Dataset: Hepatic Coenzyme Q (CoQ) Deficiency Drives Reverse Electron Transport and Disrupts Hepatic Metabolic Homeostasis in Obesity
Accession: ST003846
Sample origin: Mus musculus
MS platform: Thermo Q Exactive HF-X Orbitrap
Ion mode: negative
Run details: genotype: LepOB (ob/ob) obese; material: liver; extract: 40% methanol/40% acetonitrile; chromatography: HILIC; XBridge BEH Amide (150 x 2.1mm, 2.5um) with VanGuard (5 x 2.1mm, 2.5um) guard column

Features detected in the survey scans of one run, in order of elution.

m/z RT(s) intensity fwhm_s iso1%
229.999 515 1.7e4 12 -
158.911 517 1.4e5 24 -
345.016 517 2.7e4 40 -
249.967 517 2.5e4 10 -
214.034 517 1.4e4 10 -
230.767 518 1.0e5 13 -
146.966 518 3.3e4 26 -
217.061 518 1.2e4 56 -
234.762 520 1.0e5 13 -
338.999 520 8.4e4 41 10
78.959 520 8.0e4 7 -
322.968 520 7.9e4 87 9
110.985 520 7.1e4 6 -
236.759 520 3.2e4 15 -
216.924 520 1.9e4 34 -
192.989 520 1.4e4 6 -
212.801 520 1.3e4 18 -
214.798 520 1.3e4 13 -
381.010 521 6.4e4 41 -
328.985 521 5.2e4 38 -
444.963 523 2.8e4 36 -
159.887 523 1.8e4 25 -
439.107 524 2.6e4 10 -
140.987 524 2.5e4 25 -
414.985 527 1.6e4 43 -
422.915 527 1.5e4 37 -
398.954 527 1.4e4 43 -
258.039 528 2.7e4 7 -
438.946 528 1.2e4 38 -
404.058 530 9.5e4 6 -
808.121 530 2.4e4 6 -
118.927 531 2.9e4 24 -
203.068 531 1.4e4 6 -
314.930 531 1.2e4 17 -
134.047 533 8.6e4 7 -
307.115 533 4.3e4 9 -
140.986 533 3.2e4 13 -
198.897 533 2.0e4 9 -
208.935 533 1.7e4 16 -
203.023 533 1.6e4 69 -
